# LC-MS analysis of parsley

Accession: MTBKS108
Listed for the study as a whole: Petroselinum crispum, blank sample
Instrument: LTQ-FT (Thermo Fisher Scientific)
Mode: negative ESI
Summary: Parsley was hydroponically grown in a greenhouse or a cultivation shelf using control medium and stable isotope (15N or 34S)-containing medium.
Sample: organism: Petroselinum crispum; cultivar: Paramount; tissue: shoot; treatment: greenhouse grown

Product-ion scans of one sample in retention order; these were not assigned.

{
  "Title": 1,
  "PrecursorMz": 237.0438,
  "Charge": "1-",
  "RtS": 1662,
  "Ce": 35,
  "mass": [136.963,221.013,74.966,219.049,175.039],
  "RelativeIntensity": [999,47,30,28,23]
}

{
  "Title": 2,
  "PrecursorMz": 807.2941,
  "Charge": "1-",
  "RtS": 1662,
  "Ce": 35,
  "mass": [765.293,789.685,733.653,773.589,340.943,747.325,726.486,705.193,425.253,446.907,443.372,687.298,645.390,621.109,383.220,496.836,403.237,587.299,397.018,413.448,417.103,538.442,603.461,508.381,678.299],
  "RelativeIntensity": [999,550,260,257,254,250,207,203,196,142,99,89,81,70,61,57,53,53,45,45,45,45,40,40,40]
}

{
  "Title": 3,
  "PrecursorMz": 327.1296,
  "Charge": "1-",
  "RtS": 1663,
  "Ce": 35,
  "mass": [281.020,165.101,309.235,160.836,251.989,126.167,203.911,283.245,237.080,226.833,162.996,150.053,266.228,207.204,191.102,308.312,287.254,306.979,297.235,259.007,311.950,205.074,270.241,159.122,164.091,263.078,167.138,234.937],
  "RelativeIntensity": [999,552,333,106,99,94,81,71,71,70,68,65,58,53,47,47,36,33,31,31,28,28,28,26,23,23,22,21]
}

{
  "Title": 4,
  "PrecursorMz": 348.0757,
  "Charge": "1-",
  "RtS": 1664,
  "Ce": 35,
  "mass": [167.980,124.047,178.947,301.147,143.012,160.987,113.008,118.994,101.095,215.098,227.039,130.970,303.161,332.078,330.192,304.183,219.144,329.274,272.149,135.012,284.914,212.905,127.985,188.139,115.133,214.138],
  "RelativeIntensity": [999,427,361,114,100,87,72,65,53,32,23,22,22,21,21,19,14,14,14,12,12,12,12,11,11,10]
}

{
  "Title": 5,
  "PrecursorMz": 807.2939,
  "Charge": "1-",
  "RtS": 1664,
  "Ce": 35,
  "mass": [765.257,383.460,789.402,452.080,497.139,511.611,568.906,409.305,425.082,477.375,431.363,637.215,748.681,540.879,601.331,467.124,763.433,676.329,403.348,568.118,341.023,675.375,747.542,449.158,678.427,255.123,616.846,539.023],
  "RelativeIntensity": [999,197,145,140,125,85,84,70,66,62,62,56,54,54,49,47,46,45,45,41,37,37,37,35,35,32,27,22]
}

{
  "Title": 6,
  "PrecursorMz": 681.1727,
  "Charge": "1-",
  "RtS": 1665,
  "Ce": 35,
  "mass": [443.150,663.284,599.756,619.278,662.345,646.307,507.305,476.201,517.128,438.037,463.931,413.930,595.603,525.302,530.136,359.305,651.392,645.635,455.746,376.426,326.243,633.105,447.340,441.889,594.302,575.089,343.972,518.994],
  "RelativeIntensity": [999,758,469,394,344,318,312,288,208,193,168,163,162,162,153,141,138,138,122,117,117,115,111,110,102,102,102,86]
}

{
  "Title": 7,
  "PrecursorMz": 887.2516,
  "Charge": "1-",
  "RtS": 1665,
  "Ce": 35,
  "mass": [443.299,869.106,869.786,864.838,853.148,843.550,765.898,622.557,425.095,379.467,757.925,841.374,557.548,840.656,803.463,626.258],
  "RelativeIntensity": [999,900,258,256,213,161,158,138,135,133,124,115,112,100,71,70]
}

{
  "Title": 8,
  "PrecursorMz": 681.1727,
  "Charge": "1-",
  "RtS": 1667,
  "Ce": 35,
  "mass": [663.451,546.394,662.556,581.411,284.256,529.733,634.759,636.444,582.168,539.311,507.397,330.968,443.097,477.447,408.308,532.881,496.078,621.020,606.681,596.088,504.005,461.153,637.419,659.470,671.400,589.058,480.285,628.091],
  "RelativeIntensity": [999,551,482,472,450,343,324,290,285,261,244,233,223,214,198,196,187,175,164,124,119,114,107,98,90,90,85,85]
}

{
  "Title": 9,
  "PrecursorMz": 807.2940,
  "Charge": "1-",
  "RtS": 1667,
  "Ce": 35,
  "mass": [765.202,747.399,425.203,544.971,789.176,497.159,465.055,790.538,748.047,543.011,617.124,365.141,669.127,635.276,391.270,569.403,449.174,687.918,406.846,447.309],
  "RelativeIntensity": [999,981,557,404,385,287,264,245,221,186,162,127,123,87,83,83,76,72,66,55]
}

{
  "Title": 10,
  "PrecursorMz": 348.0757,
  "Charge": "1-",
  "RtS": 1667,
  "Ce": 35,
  "mass": [167.970,124.008,179.067,301.050,143.028,113.028,118.973,161.142,101.018,125.068,185.090,330.164,304.317,149.019,214.774,301.975,131.084,302.972,279.136,205.235,317.148],
  "RelativeIntensity": [999,596,378,131,110,71,65,32,30,29,28,28,23,22,20,18,17,15,14,14,10]
}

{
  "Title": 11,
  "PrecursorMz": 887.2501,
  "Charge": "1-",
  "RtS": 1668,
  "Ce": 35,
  "mass": [443.219,869.037,800.090,839.364,490.706,734.313,427.419,591.314,767.363,788.693,730.190,843.695,747.902,473.051,480.885,425.105,518.040,692.124,772.579,797.587],
  "RelativeIntensity": [999,228,170,155,144,121,121,96,70,67,64,64,60,57,57,48,41,38,37,31]
}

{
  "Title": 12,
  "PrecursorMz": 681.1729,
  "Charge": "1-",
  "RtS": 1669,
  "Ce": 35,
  "mass": [663.219,443.021,645.976,275.315,592.377,284.112,662.219,580.147,431.275,619.315,339.276,519.049,331.088,310.332,505.067,644.248,515.146,480.298,507.228,489.198,477.846,508.549,437.336,224.752,484.101,650.256,547.009,559.361],
  "RelativeIntensity": [999,561,212,209,179,176,160,154,121,113,109,97,90,66,63,61,59,59,52,52,43,38,37,37,37,35,32,32]
}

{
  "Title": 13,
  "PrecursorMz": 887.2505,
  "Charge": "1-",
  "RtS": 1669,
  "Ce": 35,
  "mass": [443.305,571.875,637.348,748.265,712.223,456.374,590.333,704.215,734.341,425.165,716.144,840.938,648.964,696.938,627.228,640.328,565.174,536.314],
  "RelativeIntensity": [999,228,203,186,185,175,166,163,137,129,112,99,87,79,68,64,63,63]
}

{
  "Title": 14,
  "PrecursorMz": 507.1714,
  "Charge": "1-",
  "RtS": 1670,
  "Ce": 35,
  "mass": [459.047,293.097,489.246,471.152,233.039,191.096,365.083,195.067,148.913],
  "RelativeIntensity": [999,902,793,195,101,50,20,13,10]
}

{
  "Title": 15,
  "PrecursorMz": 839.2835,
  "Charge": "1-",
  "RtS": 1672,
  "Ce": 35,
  "mass": [821.275,805.123,600.972,735.674,795.498,752.256,563.430,804.330,579.161,707.067,741.474,455.375,339.299,519.286,516.709],
  "RelativeIntensity": [999,896,859,851,774,759,477,477,421,334,316,292,280,273,158]
}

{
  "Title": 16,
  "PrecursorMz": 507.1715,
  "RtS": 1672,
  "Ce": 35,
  "mass": [459.147,293.119,489.120,471.263,233.082,191.074,364.967,148.949,461.226,470.540,272.040],
  "RelativeIntensity": [999,978,947,161,139,36,28,25,21,19,14]
}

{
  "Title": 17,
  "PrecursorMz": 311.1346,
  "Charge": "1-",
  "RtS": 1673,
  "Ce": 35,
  "mass": [265.211,217.056,267.076,245.274,219.235,251.190,293.164,101.983,191.999,146.077,237.985,249.118,214.181,145.072,277.024],
  "RelativeIntensity": [999,69,65,57,51,45,40,30,14,13,13,13,12,12,11]
}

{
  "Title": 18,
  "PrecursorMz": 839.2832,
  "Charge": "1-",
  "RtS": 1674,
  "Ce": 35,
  "mass": [443.017,607.355,779.262,469.316,692.948,710.891,752.369,820.819,625.492,794.913,805.177,345.968,822.296,665.413,601.171],
  "RelativeIntensity": [999,426,405,360,355,355,308,299,280,276,252,178,148,113,113]
}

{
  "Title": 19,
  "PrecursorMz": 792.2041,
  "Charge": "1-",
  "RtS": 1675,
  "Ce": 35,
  "mass": [448.992,774.401,343.386,488.160,760.925,578.211,704.499,466.833,338.195,444.138,506.915,496.215,676.166,555.938,705.751,537.394,348.087,443.432],
  "RelativeIntensity": [999,877,848,842,731,707,642,499,498,389,372,371,350,305,305,297,256,193]
}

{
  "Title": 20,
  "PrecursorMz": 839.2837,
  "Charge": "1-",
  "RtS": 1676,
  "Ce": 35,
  "mass": [719.250,821.451,421.429,655.471,447.148,410.176,536.131,738.783,771.336,787.006,468.419,572.293,793.082,285.235,503.423,497.331,755.186],
  "RelativeIntensity": [999,815,539,535,418,391,369,317,297,256,238,236,219,199,175,135,134]
}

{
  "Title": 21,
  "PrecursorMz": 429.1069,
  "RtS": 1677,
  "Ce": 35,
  "mass": [411.123,369.131,175.070,173.030,292.875,311.040,157.081,367.102,393.228,409.975,190.892,232.975,382.673,398.108,253.200,179.000,142.981,267.103,383.285,170.915,337.338,128.836,385.051,300.333,163.938,219.918,279.201,130.861],
  "RelativeIntensity": [999,897,376,205,185,182,177,140,124,95,87,83,81,77,75,62,61,59,58,53,50,36,34,34,29,29,27,26]
}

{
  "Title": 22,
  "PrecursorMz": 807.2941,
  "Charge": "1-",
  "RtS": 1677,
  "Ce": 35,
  "mass": [764.270,728.711,621.825,588.274,790.307,772.175,526.033,393.244,746.353,497.038,723.518,586.037,324.022,365.321,477.362,632.094],
  "RelativeIntensity": [999,586,508,361,330,323,278,261,228,194,178,177,162,160,144,128]
}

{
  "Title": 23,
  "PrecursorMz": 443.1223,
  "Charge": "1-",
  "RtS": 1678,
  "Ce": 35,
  "mass": [425.148,251.156,175.001,407.174,157.049,363.157,249.091,383.182,233.087],
  "RelativeIntensity": [999,97,32,30,25,20,19,18,14]
}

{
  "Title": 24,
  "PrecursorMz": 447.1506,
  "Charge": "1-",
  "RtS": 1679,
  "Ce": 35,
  "mass": [429.122,293.099,353.177,233.130,191.034,403.102,148.979],
  "RelativeIntensity": [999,514,41,29,12,11,10]
}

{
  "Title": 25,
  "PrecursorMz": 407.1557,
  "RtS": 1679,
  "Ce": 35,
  "mass": [361.121,331.144,302.310,389.363,275.257,227.161,346.945,272.301,387.344,377.163,143.143,363.988,172.932,286.927,317.156,174.030,179.006,319.978,333.817,388.094,373.150,237.216,257.212,197.038,199.134,293.148,362.424,271.053],
  "RelativeIntensity": [999,933,906,806,351,294,284,278,275,259,234,210,209,193,187,187,179,175,148,145,124,112,108,97,92,84,77,76]
}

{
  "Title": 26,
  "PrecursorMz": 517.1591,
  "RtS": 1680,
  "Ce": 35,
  "mass": [499.200,323.107,481.249,305.182,437.211,463.215,419.315,457.219,307.060,355.226,156.999,471.231,287.230,443.134,289.213,175.008],
  "RelativeIntensity": [999,200,89,36,28,27,24,23,21,21,14,12,11,11,11,10]
}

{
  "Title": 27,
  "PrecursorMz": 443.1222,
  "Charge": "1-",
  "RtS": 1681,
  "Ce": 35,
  "mass": [425.182,251.070,157.008,407.262,174.991,249.098,383.219,363.198,397.228,233.165,347.087,427.234],
  "RelativeIntensity": [999,98,36,34,27,26,23,20,15,14,14,12]
}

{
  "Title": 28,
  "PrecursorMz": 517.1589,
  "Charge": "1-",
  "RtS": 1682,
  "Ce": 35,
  "mass": [499.123,323.191,481.224,419.184,307.126,457.117,305.170,437.241,463.110,289.052,355.287,421.174],
  "RelativeIntensity": [999,179,84,34,27,26,24,23,16,14,13,11]
}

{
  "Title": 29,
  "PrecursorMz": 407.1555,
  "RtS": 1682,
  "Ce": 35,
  "mass": [361.240,330.936,389.197,319.040,275.220,363.212,323.078,230.976,213.177,377.225,211.102,320.187,347.155,229.084,272.267,390.187,387.204,364.203,148.859],
  "RelativeIntensity": [999,138,126,100,86,83,46,37,32,31,25,24,17,17,15,14,14,12,11]
}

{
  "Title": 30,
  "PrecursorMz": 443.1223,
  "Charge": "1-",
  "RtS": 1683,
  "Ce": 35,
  "mass": [425.147,251.159,407.118,175.049,156.946,397.220,363.174,383.157,249.163,396.474,347.220],
  "RelativeIntensity": [999,87,41,33,30,26,21,20,15,11,10]
}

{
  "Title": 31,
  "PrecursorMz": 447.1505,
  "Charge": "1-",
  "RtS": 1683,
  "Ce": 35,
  "mass": [429.088,293.102,353.130,233.110],
  "RelativeIntensity": [999,490,49,23]
}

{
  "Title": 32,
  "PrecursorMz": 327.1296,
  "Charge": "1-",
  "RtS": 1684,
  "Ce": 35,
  "mass": [281.134,165.063,309.092,160.958,149.997,283.065,163.071,297.905,237.235,284.157,190.810,175.169,224.989,280.000,219.208,311.253,306.923,146.070,204.858,211.075,125.068,207.087,154.176,177.170,295.009,124.028,261.174,147.180],
  "RelativeIntensity": [999,972,234,203,144,104,99,96,85,69,62,60,53,50,46,45,36,35,32,32,31,30,29,28,27,26,25,24]
}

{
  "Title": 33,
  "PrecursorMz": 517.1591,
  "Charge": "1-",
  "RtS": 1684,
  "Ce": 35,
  "mass": [499.187,323.228,481.188,419.216,437.125,307.164,457.234,305.201,463.247,471.275,287.178,289.143,421.331],
  "RelativeIntensity": [999,179,83,36,30,28,27,25,23,20,14,14,13]
}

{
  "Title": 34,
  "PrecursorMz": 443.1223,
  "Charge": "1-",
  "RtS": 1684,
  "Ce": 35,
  "mass": [426.212,425.385,357.141,252.106,251.047,156.978,408.077,364.205,174.877,383.765,250.106,398.279,384.417,234.084,158.016],
  "RelativeIntensity": [999,155,141,58,41,35,31,29,24,16,15,13,12,12,10]
}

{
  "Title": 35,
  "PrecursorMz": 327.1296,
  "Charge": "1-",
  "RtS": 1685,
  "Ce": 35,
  "mass": [165.092,281.037,309.232,283.317,161.024,163.030,150.068,193.230,180.209,312.134,219.218,202.948,307.670,267.195,212.262,283.940,113.008,299.267,139.023,263.293,255.266,235.126,257.302,170.218,292.786,119.153,153.022,251.266],
  "RelativeIntensity": [999,941,193,124,91,72,67,55,51,50,49,48,45,45,42,39,33,33,26,23,21,20,20,19,19,19,18,17]
}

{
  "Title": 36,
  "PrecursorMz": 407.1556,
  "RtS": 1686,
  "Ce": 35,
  "mass": [361.212,389.034,293.220,363.075,199.170,302.080,161.106,347.105,358.992,376.224,323.310,319.060,130.959,343.147,275.214,344.099,264.870,119.008,217.148,325.031,307.217,377.353,273.321],
  "RelativeIntensity": [999,86,66,37,32,25,23,22,21,21,20,19,18,16,16,15,14,14,13,12,12,12,11]
}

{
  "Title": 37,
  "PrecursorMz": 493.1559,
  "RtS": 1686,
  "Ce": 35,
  "mass": [285.144,475.375,449.105,371.941,457.344,445.198,405.007,153.066,459.452,331.193,447.395,317.389,235.237,403.231,373.249,243.229,273.989,335.394,343.773,343.052,306.935,324.244,294.963,409.399,425.048,432.978,163.200,227.889],
  "RelativeIntensity": [999,710,621,277,228,192,163,133,120,119,119,97,94,84,82,74,68,64,63,61,60,58,57,56,54,50,48,48]
}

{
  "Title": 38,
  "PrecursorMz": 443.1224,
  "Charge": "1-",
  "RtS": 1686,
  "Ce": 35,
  "mass": [426.189,425.169,357.139,252.134,251.156,156.964,408.217,174.959,384.170,364.271,250.079,407.098],
  "RelativeIntensity": [999,292,112,68,54,38,35,31,26,15,15,13]
}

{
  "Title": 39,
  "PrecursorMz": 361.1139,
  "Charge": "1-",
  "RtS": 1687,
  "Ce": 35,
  "mass": [314.949,297.137,271.135,346.095,179.129,199.010,161.059,169.070,183.029,317.178,142.980,343.187,197.141,112.917,268.877,131.000,175.173,119.134,163.003,240.959,198.133,243.269,215.103,106.886,331.398,125.076,179.984,259.132],
  "RelativeIntensity": [999,312,237,232,220,137,113,109,93,85,78,65,59,56,54,51,39,37,30,29,28,21,18,18,17,17,17,17]
}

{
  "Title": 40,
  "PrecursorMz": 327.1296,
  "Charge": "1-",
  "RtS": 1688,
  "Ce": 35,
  "mass": [165.005,281.102,309.043,163.081,284.041,195.137,238.035,219.231,195.894,235.139,161.051,148.914,297.139,189.093,253.318,227.092,312.099,192.857,212.196,282.250,246.166,209.197,264.992,249.810,222.889,223.964,181.143,243.042],
  "RelativeIntensity": [999,910,509,129,123,105,95,89,63,56,46,44,37,37,36,34,33,31,30,28,27,27,27,24,18,18,16,16]
}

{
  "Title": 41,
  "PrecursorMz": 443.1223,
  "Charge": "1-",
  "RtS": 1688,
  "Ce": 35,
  "mass": [426.170,425.326,357.169,252.119,251.183,156.931,408.158,384.201,174.999,364.177,250.125,158.087,407.023,249.013,348.167,234.148,233.041,363.229,176.054,428.270],
  "RelativeIntensity": [999,444,123,67,63,44,42,32,27,18,17,15,15,14,13,13,13,11,11,10]
}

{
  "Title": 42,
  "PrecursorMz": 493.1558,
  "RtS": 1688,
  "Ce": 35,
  "mass": [285.104,475.136,372.851,449.097,447.108,371.203,315.150,331.331,361.125,459.275,402.838,256.998,417.468,435.044,403.446,298.114,317.933,283.280,458.431,356.114,313.087,427.350,193.052,474.477,225.086,163.007,308.803,235.173],
  "RelativeIntensity": [999,322,276,189,136,104,90,87,85,76,74,69,68,64,60,57,55,54,54,51,45,42,39,37,37,35,35,31]
}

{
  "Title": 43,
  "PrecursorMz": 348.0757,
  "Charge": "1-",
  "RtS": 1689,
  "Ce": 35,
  "mass": [167.985,123.978,178.900,302.236,142.989,301.138,161.032,119.043,296.212,113.069,330.090,215.130,314.177,131.005,183.040,101.105,166.079,257.224,170.066,286.165,329.155,318.253,194.841,287.271,258.190,255.194],
  "RelativeIntensity": [999,541,456,148,147,133,114,111,110,93,79,40,36,23,17,16,15,14,14,14,13,12,12,12,12,10]
}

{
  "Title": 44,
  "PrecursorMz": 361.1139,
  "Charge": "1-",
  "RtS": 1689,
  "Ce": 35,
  "mass": [315.132,343.171,346.245,297.175,271.182,179.010,160.980,169.142,143.123,198.970,198.040,253.157,113.052,181.020,339.024,118.977,317.161,274.765,214.990,163.103,301.158,303.015,180.212,197.058,124.954,131.099,155.150,308.992],
  "RelativeIntensity": [999,685,638,481,450,400,335,318,217,170,156,129,127,117,82,76,58,51,49,47,47,45,42,38,36,36,32,28]
}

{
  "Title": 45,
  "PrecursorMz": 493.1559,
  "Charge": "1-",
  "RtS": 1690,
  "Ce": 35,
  "mass": [285.120,449.005,447.112,457.213,325.997,317.225,373.287,475.330,371.396,377.151,315.169,364.072,313.358,435.022,358.293,445.245,209.087,199.023,346.878,356.129,267.208,402.881,233.160,483.696,283.149,395.266,153.122,331.294],
  "RelativeIntensity": [999,231,180,116,101,99,88,79,65,62,54,48,42,39,34,27,22,22,22,22,22,21,18,18,18,17,15,15]
}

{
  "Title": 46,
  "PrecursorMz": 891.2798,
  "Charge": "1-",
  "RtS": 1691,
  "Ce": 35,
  "mass": [443.180,873.154,549.127,511.414,447.468,623.348,470.808,567.118,674.169,552.154,812.094,643.224,756.245,412.862],
  "RelativeIntensity": [999,639,310,296,255,226,172,167,150,126,91,83,76,58]
}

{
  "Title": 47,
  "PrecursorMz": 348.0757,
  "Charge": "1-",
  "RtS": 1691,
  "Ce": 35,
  "mass": [167.875,123.931,178.927,143.096,301.140,118.946,296.062,160.946,302.025,330.147,314.171,113.012,329.296,213.094,130.846,285.022,293.256,148.983,232.117,304.152,303.286,169.804,279.238],
  "RelativeIntensity": [999,457,368,248,153,82,79,67,67,65,57,51,38,37,36,22,18,15,14,13,13,11,11]
}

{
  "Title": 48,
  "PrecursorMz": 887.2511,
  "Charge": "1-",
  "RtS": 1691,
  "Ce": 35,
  "mass": [443.225,843.225,711.215,755.451,827.618,825.779,835.516,868.103,624.986,674.354,850.482,245.848,441.857,716.103,787.403,797.659,461.173],
  "RelativeIntensity": [999,173,109,104,100,97,69,66,53,43,43,37,37,36,30,30,26]
}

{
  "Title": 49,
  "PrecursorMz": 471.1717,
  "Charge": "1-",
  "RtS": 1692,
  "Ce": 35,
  "mass": [453.182,175.011,411.107,295.175,425.163,367.200,435.150,161.004,339.108,309.203,391.228,156.965,399.150,413.186,409.346,449.267,379.231,342.140,365.108,227.010,296.310,201.132,353.188,158.993,308.245,427.318,397.439,145.837],
  "RelativeIntensity": [999,633,550,540,517,473,284,284,235,231,184,146,132,122,103,78,76,70,64,60,58,56,56,54,52,52,49,47]
}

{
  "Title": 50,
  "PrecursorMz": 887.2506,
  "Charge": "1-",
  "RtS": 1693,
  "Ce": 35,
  "mass": [443.206,869.268,425.022,843.262,740.702,797.592,390.994,659.391,518.183,868.323,856.401,791.516,772.336,695.192,777.546,850.689,498.237,452.322,495.947],
  "RelativeIntensity": [999,139,131,60,47,47,44,38,31,30,28,26,26,21,21,18,17,16,15]
}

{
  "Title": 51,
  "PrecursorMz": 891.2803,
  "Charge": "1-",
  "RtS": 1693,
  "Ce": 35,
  "mass": [873.018,443.184,576.387,869.146,447.064,465.056,670.238,807.317,700.809,498.294,793.360,861.526,623.083,496.891,607.395,747.056,739.365,449.216,847.227,563.249,685.626,506.785,549.027,801.253,359.008],
  "RelativeIntensity": [999,619,579,578,431,363,338,297,283,259,258,245,225,177,165,165,153,152,142,129,129,125,105,94,94]
}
